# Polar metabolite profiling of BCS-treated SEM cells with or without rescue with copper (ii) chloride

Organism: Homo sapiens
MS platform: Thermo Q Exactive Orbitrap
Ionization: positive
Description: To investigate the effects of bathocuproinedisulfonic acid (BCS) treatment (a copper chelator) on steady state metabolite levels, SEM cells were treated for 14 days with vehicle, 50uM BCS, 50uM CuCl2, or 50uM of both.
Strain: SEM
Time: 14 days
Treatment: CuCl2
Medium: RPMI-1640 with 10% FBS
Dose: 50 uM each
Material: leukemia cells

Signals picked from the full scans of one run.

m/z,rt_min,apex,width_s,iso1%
149.023,0.16,2.3e6,31,-
149.023,0.67,2.0e6,24,-
237.196,0.94,2.8e6,61,14
149.023,1.09,1.9e6,14,-
766.555,1.73,8.3e5,7,51
836.535,1.75,3.0e6,7,50
838.550,1.75,2.4e6,10,51
902.570,1.75,1.0e6,7,50
411.361,1.75,8.6e5,9,30
577.517,1.75,8.2e5,7,38
790.555,1.78,6.1e6,10,45
904.586,1.78,5.6e6,9,50
627.530,1.78,2.6e6,7,50
674.280,1.78,1.8e6,9,33
887.558,1.78,1.7e6,7,45
902.388,1.78,1.6e6,7,61
885.361,1.78,1.1e6,6,54
605.549,1.78,9.8e5,10,45
788.538,1.78,9.6e5,9,50
658.289,1.78,9.6e5,7,-
882.598,1.78,9.3e5,12,51
762.521,1.78,8.8e5,9,39
629.546,1.78,8.5e5,9,40
918.367,1.78,8.1e5,6,-
768.545,1.80,7.1e6,13,43
149.023,1.80,4.6e6,16,-
752.550,1.80,4.2e6,13,46
750.534,1.80,3.6e6,9,38
766.529,1.80,3.1e6,12,48
776.549,1.80,2.5e6,12,57
84.508,1.80,2.3e6,9,-
778.566,1.80,2.0e6,12,49
748.518,1.80,2.0e6,10,53
538.520,1.80,1.5e6,7,38
684.196,1.80,1.5e6,9,63
663.451,1.80,1.4e6,10,58
680.473,1.80,1.3e6,9,47
676.296,1.80,1.1e6,9,32
880.582,1.80,1.0e6,9,55
87.622,1.80,1.0e6,7,-
654.329,1.80,9.8e5,9,42
391.283,1.82,8.4e6,9,26
724.523,1.82,2.3e6,10,45
794.561,1.82,2.2e6,13,48
818.600,1.82,1.6e6,10,56
700.566,1.82,1.4e6,7,-
860.608,1.82,1.1e6,12,66
854.561,1.82,1.1e6,10,45
866.033,1.82,1.0e6,7,-
858.591,1.82,8.7e5,10,44
722.506,1.82,8.5e5,10,-
87.734,1.82,8.4e5,6,-
870.988,1.82,8.0e5,9,45
786.594,1.85,6.9e7,15,51
442.036,1.85,3.5e7,9,17
810.595,1.85,2.2e7,13,53
808.579,1.85,1.9e7,12,55
784.578,1.85,1.5e7,13,46
834.596,1.85,1.4e7,12,49
806.564,1.85,1.2e7,10,54
832.581,1.85,1.2e7,10,52
812.609,1.85,1.2e7,13,42
782.562,1.85,9.9e6,13,53
474.008,1.85,8.9e6,12,19
836.605,1.85,6.8e6,12,52
794.599,1.85,6.0e6,12,48
796.614,1.85,5.8e6,13,50
470.067,1.85,3.6e6,15,24
744.550,1.85,3.6e6,16,41
768.582,1.85,3.5e6,12,51
780.546,1.85,3.5e6,12,52
87.399,1.85,3.3e6,13,-
338.341,1.85,3.2e6,10,26
792.583,1.85,3.1e6,12,53
820.616,1.85,3.0e6,13,54
744.586,1.85,2.9e6,15,48
756.545,1.85,2.3e6,12,52
718.533,1.85,2.0e6,13,40
406.998,1.85,1.9e6,9,-
446.991,1.85,1.8e6,10,19
766.566,1.85,1.8e6,10,54
425.010,1.85,1.7e6,9,-
87.510,1.85,1.6e6,12,13
822.630,1.85,1.6e6,13,49
312.325,1.85,1.4e6,10,-
804.548,1.85,1.3e6,10,52
856.576,1.85,1.2e6,12,64
84.284,1.85,1.1e6,10,-
796.577,1.85,1.0e6,15,75
90.066,1.85,9.3e5,7,-
720.547,1.85,9.1e5,12,59
399.249,1.85,8.8e5,12,-
81.505,1.85,8.7e5,12,-
89.842,1.85,8.7e5,12,-
760.577,1.87,9.4e7,16,48
788.608,1.87,4.9e7,17,51
732.549,1.87,4.0e7,12,44
758.561,1.87,2.5e7,13,45
434.311,1.87,1.1e7,10,26
746.565,1.87,8.9e6,15,48
746.602,1.87,7.1e6,15,43
718.569,1.87,5.6e6,12,41
772.577,1.87,5.1e6,13,47
814.626,1.87,5.1e6,17,50
774.592,1.87,5.1e6,16,54
84.508,1.87,4.5e6,13,-
730.534,1.87,4.3e6,13,51
774.629,1.87,2.5e6,16,44
704.518,1.87,2.4e6,12,35
770.597,1.87,2.1e6,15,40
84.620,1.87,2.1e6,13,-
81.394,1.87,2.0e6,12,-
800.609,1.87,1.9e6,15,52
716.553,1.87,1.9e6,12,41
184.073,1.87,1.4e6,16,-
798.593,1.87,1.3e6,15,59
690.535,1.87,1.2e6,12,38
692.552,1.87,1.1e6,13,53
830.564,1.87,9.4e5,10,46
336.325,1.87,8.4e5,18,-
393.285,1.90,5.0e7,9,22
163.075,1.90,3.3e7,15,12
376.258,1.90,2.3e7,10,23
343.152,1.90,1.1e7,10,18
706.532,1.90,6.1e6,13,49
360.179,1.90,5.7e6,10,25
352.159,1.90,2.6e6,9,20
772.613,1.90,2.5e6,17,56
678.499,1.90,8.4e5,10,-
332.148,1.92,6.0e7,10,20
311.185,1.92,6.5e6,9,19
105.033,1.92,6.3e6,12,7
319.225,1.92,2.4e6,12,22
401.205,1.92,1.5e6,10,32
327.007,1.92,1.4e6,13,-
77.038,1.92,1.4e6,10,-
329.004,1.92,1.3e6,13,-
149.060,1.95,2.4e8,10,10
315.122,1.95,7.2e7,10,20
373.174,1.95,3.4e6,12,22
701.552,1.95,2.3e6,12,34
862.619,1.95,1.8e6,18,42
205.158,1.95,1.6e6,10,-
171.138,1.95,1.3e6,10,-
265.179,1.95,1.2e6,12,-
279.158,1.95,1.0e6,20,-
321.241,1.95,9.8e5,10,-
530.287,1.95,9.3e5,10,-
703.569,1.97,1.5e7,15,44
118.065,1.97,7.8e6,13,9
260.164,1.97,2.6e6,10,25
301.215,1.97,1.0e6,16,-
335.221,1.97,9.9e5,13,-
299.200,1.97,9.9e5,16,-
303.231,1.97,9.7e5,12,-
243.183,1.97,9.5e5,7,-
337.102,1.97,9.2e5,15,-
675.536,1.99,1.0e6,12,42
316.211,1.99,9.1e5,10,-
228.195,2.02,9.2e6,12,14
239.128,2.02,7.9e6,10,16
264.078,2.02,7.0e6,9,16
348.063,2.02,6.7e6,9,16
309.226,2.02,1.9e6,7,-
158.154,2.02,1.7e6,22,-
317.210,2.02,1.5e6,16,-
358.367,2.02,1.5e6,15,24
378.986,2.02,1.4e6,10,-
813.677,2.02,1.2e6,22,47
191.164,2.02,1.1e6,9,-
209.153,2.02,8.3e5,15,-
276.159,2.04,9.3e5,9,-
333.205,2.04,8.9e5,21,-
335.105,2.07,1.8e7,9,17
160.043,2.07,1.4e7,7,6
176.070,2.07,6.7e6,9,11
524.371,2.07,3.0e6,10,24
217.107,2.07,1.5e6,7,-
393.158,2.07,1.1e6,7,-
356.013,2.07,9.5e5,10,-
352.131,2.07,9.5e5,7,-
357.087,2.07,8.8e5,9,-
211.096,2.09,1.0e7,9,10
251.185,2.09,3.8e6,9,14
163.133,2.09,1.9e6,7,-
250.063,2.09,1.3e6,10,-
522.355,2.09,1.0e6,10,36
392.169,2.12,1.4e6,10,24
331.189,2.12,9.9e5,15,-
496.339,2.14,1.7e6,10,29
233.081,2.14,1.5e6,10,-
520.332,2.14,1.1e6,7,-
476.305,2.17,1.4e6,9,-
237.169,2.17,1.0e6,9,-
216.196,2.17,8.1e5,9,-
226.180,2.19,1.2e7,9,13
244.190,2.19,7.0e6,7,13
432.278,2.19,1.6e6,9,20
236.047,2.19,1.1e6,9,-
302.243,2.19,9.7e5,9,-
198.185,2.19,8.6e5,10,-
388.253,2.22,2.2e6,7,18
207.149,2.22,9.5e5,9,-
459.067,2.24,1.1e7,9,22
193.143,2.24,2.2e6,7,-
135.102,2.27,6.8e6,6,7
344.226,2.27,2.8e6,7,15
212.164,2.27,1.6e6,7,-
206.092,2.27,1.4e6,9,-
271.096,2.27,8.2e5,15,-
222.031,2.32,4.5e6,7,11
300.201,2.32,3.2e6,6,-
283.175,2.32,2.4e6,6,-
427.094,2.32,1.6e6,6,-
251.175,2.32,1.6e6,7,-
180.102,2.32,9.4e5,7,-
172.133,2.32,9.1e5,18,-
239.066,2.34,3.4e7,4,11
192.159,2.34,2.2e7,7,10
239.149,2.34,1.2e7,6,10
256.175,2.34,3.1e6,4,-
445.051,2.34,3.1e6,6,-
195.076,2.34,2.3e6,6,-
302.195,2.34,2.1e6,6,-
137.060,2.34,1.6e6,24,-
198.149,2.34,1.4e6,6,-
149.071,2.34,1.3e6,6,-
336.064,2.34,1.2e6,6,-
154.050,2.34,1.2e6,7,-
365.007,2.34,1.1e6,4,-
245.138,2.34,1.1e6,6,-
174.149,2.34,9.6e5,7,-
151.087,2.34,9.4e5,6,-
367.004,2.34,8.8e5,4,-
137.071,2.36,1.8e6,10,-
431.035,2.36,1.3e6,7,23
195.123,2.39,2.1e7,13,9
212.149,2.39,1.6e6,12,-
114.091,2.51,5.4e6,17,7
139.087,2.51,1.2e6,15,9
167.081,2.54,4.5e6,11,9
151.096,2.56,3.9e6,6,-
127.039,2.62,4.1e6,14,6
256.081,2.62,1.2e6,12,12
138.091,2.67,3.2e6,14,8
151.096,2.69,1.2e7,9,6
125.071,2.69,1.7e6,18,6
89.060,2.72,9.1e5,17,-
168.123,2.74,3.6e6,15,7
171.076,2.74,2.2e6,14,8
124.063,2.79,8.5e5,14,-
197.044,2.89,5.3e6,17,10
96.044,2.89,1.8e6,9,-
111.055,2.89,1.5e6,9,-
265.070,2.89,1.1e6,11,16
227.066,2.89,9.9e5,18,10
169.097,2.92,3.4e6,14,8
213.087,2.92,1.3e6,11,-
137.071,2.94,1.9e6,15,8
132.065,2.94,9.5e5,9,-
155.081,2.97,1.5e7,8,8
102.055,2.97,4.0e6,11,4
417.019,2.97,3.4e6,15,21
118.050,2.97,3.0e6,9,5
153.066,2.97,1.1e6,11,-
201.087,2.99,2.9e6,11,8
84.044,2.99,1.4e6,11,-
202.180,2.99,1.2e6,21,12
163.039,2.99,8.1e5,11,-
83.060,3.02,1.9e6,18,-
123.055,3.07,3.9e6,14,7
172.060,3.19,3.1e6,13,8
242.066,3.24,1.6e6,12,12
156.065,3.24,1.1e6,16,7
136.087,3.29,1.1e6,32,10
166.097,3.36,1.1e7,28,9
141.066,3.44,4.7e6,18,7
170.081,3.49,4.3e6,7,-
167.081,3.49,3.0e6,9,-
149.071,3.49,2.1e6,26,-
185.092,3.51,3.2e7,18,9
101.071,3.51,1.3e7,15,4
289.091,3.51,4.3e6,19,13
127.039,3.51,4.3e6,15,7
482.904,3.51,1.2e6,35,-
111.055,3.51,9.3e5,12,-
878.870,3.53,3.7e6,20,36
466.906,3.56,4.3e6,29,18
152.070,3.56,8.1e5,15,-
170.081,3.58,5.4e6,10,9
450.932,3.63,1.3e7,26,16
477.949,3.63,8.1e6,48,18
873.915,3.63,3.5e6,26,38
187.060,3.63,1.4e6,25,10
213.087,3.66,9.3e5,35,-
217.070,3.66,8.7e5,34,-
113.071,3.68,7.4e6,18,5
127.086,3.68,4.1e6,18,7
846.897,3.68,9.5e5,19,43
232.154,3.70,5.5e6,22,13
479.944,3.70,1.4e6,47,19
212.095,3.73,1.0e7,88,7
257.077,3.75,7.9e6,55,11
99.055,3.75,3.4e6,12,4
445.976,3.78,1.6e8,76,19
410.939,3.78,2.7e6,74,-
143.081,3.83,5.1e6,18,6
445.951,3.85,1.2e6,58,-
125.071,3.85,1.1e6,32,-
446.009,3.90,9.8e5,76,-
171.076,3.97,4.2e6,20,10
180.087,3.97,1.6e6,28,7
114.091,4.02,9.2e5,13,-
172.060,4.05,3.6e6,20,8
114.091,4.17,8.0e5,7,-
841.941,4.24,1.2e6,58,-
141.066,4.29,1.1e6,12,8
143.081,4.34,1.4e7,23,7
125.071,4.34,8.6e5,12,-
129.066,4.39,1.1e6,6,-
125.071,4.41,8.7e5,10,9
114.066,4.48,2.7e6,6,-
157.097,4.48,2.6e6,16,-
114.091,4.51,9.7e5,39,-
220.118,4.53,7.4e6,80,-
155.081,4.56,1.1e6,29,8
114.066,4.58,3.4e6,12,-
117.085,4.58,2.5e6,16,4
129.066,4.60,6.1e6,16,5
89.997,4.80,9.5e5,41,-
148.060,4.82,3.7e6,47,6
201.087,4.92,2.9e6,23,11
120.081,4.97,2.6e6,7,-
187.108,5.06,1.8e6,28,-
171.076,5.06,1.5e6,23,11
176.113,5.16,3.4e7,13,-
166.086,5.16,1.3e7,22,9
120.081,5.16,6.3e6,20,7
88.076,5.16,2.2e6,10,6
129.105,5.19,2.0e7,20,-
175.110,5.19,2.8e6,20,-
202.071,5.19,2.2e6,19,11
128.101,5.19,1.5e6,20,-
413.982,5.21,2.3e6,79,-
173.092,5.36,8.9e6,17,8
413.993,5.43,5.2e6,47,-
86.096,5.48,1.3e6,6,-
130.159,5.50,1.4e6,15,8
414.004,5.57,2.9e8,90,18
809.973,5.57,3.1e7,87,36
378.967,5.57,3.6e6,80,-
89.997,5.57,1.5e6,25,-
192.087,5.57,1.3e6,17,10
158.117,5.60,8.1e5,15,10
86.096,5.62,3.0e6,15,-
139.119,5.65,1.5e7,17,-
92.110,5.67,2.4e6,20,-
414.027,5.72,1.2e6,29,-
414.033,5.74,1.6e6,80,-
204.123,5.74,1.2e6,26,14
413.967,5.79,8.2e5,77,-
353.115,5.89,1.6e6,9,16
203.055,5.89,9.8e5,44,9
141.066,5.89,9.4e5,9,-
398.975,5.91,1.9e6,9,16
217.118,5.94,1.0e6,16,11
86.096,5.96,9.2e6,9,-
92.110,5.96,5.7e6,6,-
119.090,5.96,3.3e6,15,3
351.009,5.96,1.7e6,87,-
364.988,5.96,1.7e6,95,16
301.048,5.96,1.4e6,13,12
197.044,5.96,1.2e6,16,-
367.004,5.96,1.1e6,18,19
118.086,5.99,5.7e7,15,0
215.055,5.99,7.0e6,32,10
168.011,5.99,2.8e6,34,7
337.030,6.01,4.0e6,56,14
418.960,6.06,8.0e6,31,15
132.102,6.09,3.6e7,18,7
139.119,6.09,3.6e7,13,0
86.096,6.09,9.9e6,13,5
92.110,6.09,7.6e6,13,-
213.098,6.09,8.3e5,46,13
814.929,6.11,3.6e6,41,38
138.116,6.11,1.1e6,18,-
90.055,6.16,5.3e6,25,3
150.058,6.23,1.4e6,4,-
120.065,6.26,5.8e6,34,4
434.934,6.26,2.0e6,52,17
102.055,6.28,7.1e6,31,4
201.087,6.28,1.1e6,19,9
231.097,6.35,9.1e5,38,12
119.081,6.35,8.4e5,28,-
150.058,6.45,9.8e6,12,6
156.072,6.48,3.3e7,12,-
205.097,6.48,4.2e6,21,12
133.032,6.48,4.0e6,13,6
141.066,6.48,3.9e6,7,6
232.081,6.48,3.9e6,19,11
